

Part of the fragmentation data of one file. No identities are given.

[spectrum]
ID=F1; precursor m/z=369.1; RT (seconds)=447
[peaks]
99.9; 6,
115.9; 32,
116.9; 2,
369.0; 8,
369.1; 100

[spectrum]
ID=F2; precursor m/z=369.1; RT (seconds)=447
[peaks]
99.9; 4,
115.9; 25,
116.9; 2,
369.0; 8,
369.1; 100

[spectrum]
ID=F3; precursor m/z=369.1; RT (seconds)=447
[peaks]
99.9; 6,
115.9; 33,
116.9; 3,
369.0; 8,
369.1; 100

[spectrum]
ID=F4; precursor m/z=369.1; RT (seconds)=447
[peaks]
99.9; 6,
115.9; 34,
116.9; 3,
369.0; 10,
369.1; 100

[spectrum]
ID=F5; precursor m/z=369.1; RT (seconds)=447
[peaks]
99.9; 6,
115.9; 35,
116.9; 3,
369.0; 7,
369.1; 100

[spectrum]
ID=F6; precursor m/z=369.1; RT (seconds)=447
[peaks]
99.9; 4,
115.9; 25,
116.9; 2,
369.0; 9,
369.1; 100

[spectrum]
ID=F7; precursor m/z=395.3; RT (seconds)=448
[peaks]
57.1; 12,
69.1; 58,
83.1; 18,
125.1; 19,
251.2; 12,
253.2; 7,
269.2; 10,
293.2; 7,
311.2; 15,
377.3; 19,
395.3; 100

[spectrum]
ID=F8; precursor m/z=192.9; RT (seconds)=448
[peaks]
90.9; 100,
193.0; 68

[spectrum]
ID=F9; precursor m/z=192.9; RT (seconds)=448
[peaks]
90.9; 100,
193.0; 71

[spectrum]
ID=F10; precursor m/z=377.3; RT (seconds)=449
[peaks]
69.1; 9,
83.1; 3,
149.1; 2,
157.1; 17,
159.1; 11,
171.1; 3,
377.3; 100

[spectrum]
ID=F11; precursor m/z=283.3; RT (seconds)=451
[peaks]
265.3; 54,
266.3; 11,
283.3; 100

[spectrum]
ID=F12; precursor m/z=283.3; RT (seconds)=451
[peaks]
57.1; 29,
231.9; 58,
236.9; 37,
241.9; 71,
247.2; 38,
259.9; 100,
265.3; 30

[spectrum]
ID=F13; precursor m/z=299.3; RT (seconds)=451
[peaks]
99.9; 15,
100.9; 7,
113.0; 47,
113.9; 5,
114.9; 5,
115.9; 88,
116.9; 100,
117.9; 12,
130.0; 7,
132.9; 4,
134.9; 5,
144.9; 18,
147.0; 21,
249.0; 5

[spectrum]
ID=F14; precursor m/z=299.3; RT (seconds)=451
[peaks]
59.0; 43,
299.3; 100

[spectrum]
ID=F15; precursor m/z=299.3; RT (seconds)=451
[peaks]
59.0; 43,
299.3; 100

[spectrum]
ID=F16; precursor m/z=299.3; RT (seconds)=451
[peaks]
59.0; 38,
299.3; 100

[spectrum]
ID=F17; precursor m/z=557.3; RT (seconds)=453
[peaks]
81.1; 9,
115.1; 7,
133.1; 6,
147.1; 30,
157.1; 7,
193.1; 15,
257.1; 52,
359.2; 12,
377.2; 100,
403.1; 27,
421.2; 81

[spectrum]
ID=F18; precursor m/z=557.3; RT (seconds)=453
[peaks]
147.1; 29,
193.1; 16,
257.1; 49,
359.2; 13,
377.2; 100,
403.1; 28,
421.2; 92

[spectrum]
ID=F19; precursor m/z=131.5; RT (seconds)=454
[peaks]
90.9; 100

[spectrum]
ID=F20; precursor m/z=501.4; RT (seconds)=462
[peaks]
501.4; 100

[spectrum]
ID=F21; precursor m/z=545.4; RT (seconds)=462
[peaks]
545.4; 100

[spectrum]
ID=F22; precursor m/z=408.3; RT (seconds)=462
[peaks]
81.0; 60,
94.0; 21,
236.2; 61,
250.2; 100,
266.2; 37,
362.3; 17,
406.3; 15

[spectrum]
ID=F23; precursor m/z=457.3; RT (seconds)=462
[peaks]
457.3; 100

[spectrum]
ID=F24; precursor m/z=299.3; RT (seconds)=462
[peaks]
253.3; 29,
299.3; 100

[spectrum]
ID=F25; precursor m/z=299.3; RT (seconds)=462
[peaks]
253.3; 22,
299.3; 100

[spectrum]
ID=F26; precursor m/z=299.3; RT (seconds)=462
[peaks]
299.3; 100

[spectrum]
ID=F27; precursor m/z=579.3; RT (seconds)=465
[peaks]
381.1; 4,
399.1; 100,
425.1; 6,
443.1; 13,
579.3; 53

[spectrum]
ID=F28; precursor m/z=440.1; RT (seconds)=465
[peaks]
99.9; 14,
115.9; 10,
116.9; 25,
355.2; 100,
440.1; 36

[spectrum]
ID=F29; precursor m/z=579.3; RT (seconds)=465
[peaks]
381.1; 4,
399.1; 100,
425.1; 6,
443.1; 13,
579.3; 52

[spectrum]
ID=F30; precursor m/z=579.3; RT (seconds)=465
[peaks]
279.1; 2,
381.1; 4,
399.1; 100,
425.1; 6,
443.1; 13,
579.3; 51

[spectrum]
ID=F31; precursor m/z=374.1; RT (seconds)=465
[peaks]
113.9; 3,
114.9; 4,
115.9; 66,
116.9; 79,
117.9; 9,
118.9; 2,
118.9; 2,
249.0; 3,
316.9; 3,
325.2; 2,
353.2; 5,
355.2; 100,
356.2; 27,
357.2; 3

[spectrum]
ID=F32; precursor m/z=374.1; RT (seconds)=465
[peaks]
99.9; 16,
115.9; 5,
116.9; 4,
118.9; 12,
134.9; 3,
135.9; 8,
338.2; 10,
374.1; 100

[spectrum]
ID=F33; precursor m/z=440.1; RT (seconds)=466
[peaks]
353.2; 5,
355.2; 100,
356.2; 27,
357.2; 3,
423.1; 2,
440.1; 3

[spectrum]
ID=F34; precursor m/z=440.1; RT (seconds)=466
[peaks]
99.9; 16,
115.9; 11,
116.9; 27,
355.2; 100,
440.1; 34

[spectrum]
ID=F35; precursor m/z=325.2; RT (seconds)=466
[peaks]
183.0; 4,
305.0; 3,
325.0; 2,
325.2; 100

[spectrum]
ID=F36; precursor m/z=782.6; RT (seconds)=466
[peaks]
91.0; 12,
221.2; 9,
226.2; 11,
228.2; 15,
244.2; 9,
250.2; 24,
266.2; 13,
393.2; 9,
395.2; 8,
408.3; 100,
409.3; 24,
449.3; 9,
780.6; 4,
782.6; 6

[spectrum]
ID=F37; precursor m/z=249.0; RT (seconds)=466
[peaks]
113.9; 4,
114.9; 5,
115.9; 83,
116.9; 100,
117.9; 2,
117.9; 12,
118.9; 3,
118.9; 3,
249.0; 3

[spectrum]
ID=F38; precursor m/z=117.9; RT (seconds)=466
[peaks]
100.9; 17,
101.9; 3,
117.9; 14,
117.9; 100

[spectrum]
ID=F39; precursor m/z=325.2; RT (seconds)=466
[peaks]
183.0; 5,
305.0; 3,
325.0; 2,
325.2; 100

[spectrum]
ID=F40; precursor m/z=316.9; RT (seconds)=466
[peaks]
113.0; 100,
181.0; 13,
317.0; 22

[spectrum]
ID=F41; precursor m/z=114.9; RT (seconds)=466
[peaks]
97.9; 18,
99.9; 5,
114.9; 100

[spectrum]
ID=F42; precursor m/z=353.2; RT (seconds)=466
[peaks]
97.9; 15,
99.9; 1,
113.9; 10,
114.9; 27,
116.9; 2,
341.2; 2,
353.0; 1,
353.2; 100

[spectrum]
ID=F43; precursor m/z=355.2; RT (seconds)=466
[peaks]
99.9; 21,
115.9; 13,
116.9; 36,
311.2; 1,
343.2; 2,
355.0; 2,
355.2; 100

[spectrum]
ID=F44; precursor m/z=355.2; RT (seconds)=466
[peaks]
99.9; 17,
115.9; 11,
116.9; 32,
355.0; 4,
355.2; 100

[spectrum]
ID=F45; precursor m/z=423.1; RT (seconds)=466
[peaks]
99.9; 12,
115.9; 9,
116.9; 21,
355.2; 100,
423.3; 3

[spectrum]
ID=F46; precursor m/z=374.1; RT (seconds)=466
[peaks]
99.9; 16,
115.9; 4,
116.9; 4,
118.9; 12,
134.9; 3,
135.9; 8,
338.2; 11,
374.1; 100

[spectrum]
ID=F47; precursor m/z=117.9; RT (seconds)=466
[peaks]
100.9; 17,
101.9; 3,
117.9; 15,
117.9; 100

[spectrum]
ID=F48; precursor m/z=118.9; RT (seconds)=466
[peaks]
101.9; 8,
118.9; 3,
118.9; 100

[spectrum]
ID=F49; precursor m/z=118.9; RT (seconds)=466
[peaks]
101.9; 8,
118.9; 3,
118.9; 100

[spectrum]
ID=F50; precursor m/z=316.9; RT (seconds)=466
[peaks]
113.0; 100,
181.0; 14,
317.0; 18

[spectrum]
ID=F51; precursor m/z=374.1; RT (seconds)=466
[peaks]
99.9; 14,
115.9; 4,
116.9; 4,
118.9; 11,
135.9; 7,
338.2; 10,
374.1; 100

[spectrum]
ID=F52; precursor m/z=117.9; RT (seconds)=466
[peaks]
100.9; 17,
101.9; 3,
117.9; 14,
117.9; 100

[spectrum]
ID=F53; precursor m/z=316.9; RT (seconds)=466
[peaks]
113.0; 100,
181.0; 14,
317.0; 22

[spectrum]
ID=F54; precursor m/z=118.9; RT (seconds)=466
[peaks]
101.9; 7,
118.9; 3,
118.9; 100

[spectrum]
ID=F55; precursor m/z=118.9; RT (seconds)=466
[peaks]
101.9; 7,
118.9; 4,
118.9; 100

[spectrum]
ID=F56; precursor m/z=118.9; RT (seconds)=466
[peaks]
101.9; 10,
118.9; 5,
118.9; 100

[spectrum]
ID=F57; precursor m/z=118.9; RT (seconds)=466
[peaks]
101.9; 11,
118.9; 6,
118.9; 100

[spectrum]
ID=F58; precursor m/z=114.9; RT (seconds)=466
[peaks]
97.9; 17,
99.9; 5,
114.9; 100

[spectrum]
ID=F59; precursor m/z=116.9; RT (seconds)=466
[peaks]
99.9; 19,
100.9; 2,
116.9; 100

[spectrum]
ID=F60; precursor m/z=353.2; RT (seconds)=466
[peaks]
113.9; 5,
114.9; 5,
115.9; 86,
116.9; 100,
117.9; 2,
117.9; 12,
118.9; 3,
118.9; 3,
249.0; 3,
316.9; 3,
325.2; 3,
353.2; 7

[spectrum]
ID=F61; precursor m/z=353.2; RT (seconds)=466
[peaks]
97.9; 16,
99.9; 1,
113.9; 11,
114.9; 28,
116.9; 2,
341.2; 2,
353.0; 1,
353.2; 100

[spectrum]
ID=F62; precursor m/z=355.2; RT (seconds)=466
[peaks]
99.9; 22,
115.9; 14,
116.9; 37,
225.2; 1,
311.2; 1,
343.2; 1,
355.0; 1,
355.2; 100

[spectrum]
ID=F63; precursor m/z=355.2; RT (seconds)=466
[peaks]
99.9; 16,
115.9; 11,
116.9; 31,
355.0; 3,
355.2; 100

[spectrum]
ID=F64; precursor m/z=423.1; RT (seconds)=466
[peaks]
99.9; 12,
115.9; 9,
116.9; 21,
355.2; 100

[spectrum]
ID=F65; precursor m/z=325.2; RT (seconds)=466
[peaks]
183.0; 5,
305.0; 3,
325.2; 100

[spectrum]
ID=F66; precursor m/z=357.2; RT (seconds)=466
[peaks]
99.9; 6,
100.9; 6,
101.9; 7,
115.9; 4,
116.9; 3,
116.9; 7,
117.9; 4,
117.9; 9,
118.9; 12,
313.2; 1,
345.2; 1,
357.2; 100

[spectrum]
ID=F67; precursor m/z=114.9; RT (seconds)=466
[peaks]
97.9; 19,
99.9; 5,
114.9; 100

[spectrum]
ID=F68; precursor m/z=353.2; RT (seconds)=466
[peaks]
97.9; 15,
99.9; 2,
113.9; 10,
114.9; 27,
116.9; 3,
341.2; 2,
353.0; 2,
353.2; 100

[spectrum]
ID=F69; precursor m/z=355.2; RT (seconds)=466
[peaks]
99.9; 19,
115.9; 12,
116.9; 35,
355.0; 4,
355.2; 100

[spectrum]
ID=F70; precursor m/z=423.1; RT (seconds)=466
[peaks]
99.9; 12,
115.9; 10,
116.9; 21,
355.2; 100,
423.0; 3

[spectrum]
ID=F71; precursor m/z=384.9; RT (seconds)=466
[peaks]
113.0; 100,
181.0; 19,
249.0; 31,
385.0; 12

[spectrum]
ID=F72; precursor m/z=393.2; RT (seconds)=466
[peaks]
307.1; 12,
309.2; 15,
311.2; 15,
327.2; 11,
329.2; 100,
347.2; 58,
352.2; 31,
365.2; 4,
370.2; 18,
393.2; 6,
393.3; 9

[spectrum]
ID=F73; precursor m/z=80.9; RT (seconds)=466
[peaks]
80.9; 100

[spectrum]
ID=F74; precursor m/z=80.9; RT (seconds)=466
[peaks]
80.9; 100

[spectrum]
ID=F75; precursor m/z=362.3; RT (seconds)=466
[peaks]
362.3; 100

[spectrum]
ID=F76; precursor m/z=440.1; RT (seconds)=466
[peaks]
99.9; 15,
115.9; 11,
116.9; 28,
355.2; 100,
440.1; 35

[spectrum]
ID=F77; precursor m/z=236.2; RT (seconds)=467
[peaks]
236.2; 100

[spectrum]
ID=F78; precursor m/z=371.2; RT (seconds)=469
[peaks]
99.9; 5,
115.9; 30,
116.9; 2,
354.2; 1,
371.0; 2,
371.2; 100

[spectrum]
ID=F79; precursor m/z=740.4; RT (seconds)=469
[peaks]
72.1; 5,
221.0; 4,
423.1; 69,
468.2; 14,
604.3; 18,
740.4; 100,
740.5; 5

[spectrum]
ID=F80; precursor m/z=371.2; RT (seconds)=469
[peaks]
369.2; 5,
371.2; 100

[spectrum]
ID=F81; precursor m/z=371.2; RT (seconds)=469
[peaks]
99.9; 5,
115.9; 32,
116.9; 2,
354.2; 1,
371.0; 1,
371.2; 100

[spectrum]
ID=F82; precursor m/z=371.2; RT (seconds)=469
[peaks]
99.9; 6,
115.9; 34,
371.0; 3,
371.2; 100

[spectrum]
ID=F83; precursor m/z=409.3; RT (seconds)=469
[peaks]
81.0; 3,
105.0; 2,
236.2; 2,
237.2; 2,
250.2; 2,
251.2; 3,
409.3; 100

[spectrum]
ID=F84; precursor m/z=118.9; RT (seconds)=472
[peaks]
99.9; 10,
100.9; 8,
113.0; 11,
113.9; 4,
114.9; 5,
115.9; 68,
116.9; 100,
118.9; 3,
118.9; 3

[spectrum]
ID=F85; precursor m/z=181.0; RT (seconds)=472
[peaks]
99.9; 9,
100.9; 7,
113.0; 10,
113.9; 3,
114.9; 5,
115.9; 61,
116.9; 100,
117.9; 11,
118.9; 3,
118.9; 3,
132.9; 3,
134.9; 13,
136.9; 4,
144.9; 12

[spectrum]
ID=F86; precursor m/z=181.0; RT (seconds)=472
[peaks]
113.0; 100,
180.8; 17,
181.0; 42

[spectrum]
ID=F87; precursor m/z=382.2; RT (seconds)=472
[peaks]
99.9; 12,
100.9; 7,
115.9; 8,
116.9; 3,
116.9; 18,
117.9; 10,
338.2; 1,
352.2; 1,
370.2; 1,
382.2; 100

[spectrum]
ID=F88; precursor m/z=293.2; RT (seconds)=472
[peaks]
113.9; 3,
114.9; 5,
115.9; 62,
116.9; 100,
117.9; 12,
118.9; 2,
118.9; 3,
281.2; 15,
282.3; 3,
293.2; 4

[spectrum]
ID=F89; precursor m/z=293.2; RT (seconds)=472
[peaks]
97.0; 23,
293.0; 10,
293.2; 100

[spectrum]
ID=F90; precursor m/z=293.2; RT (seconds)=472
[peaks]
97.0; 24,
99.9; 4,
293.0; 12,
293.2; 100

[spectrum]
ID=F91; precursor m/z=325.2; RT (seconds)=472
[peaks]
183.0; 4,
305.0; 3,
325.0; 1,
325.2; 100
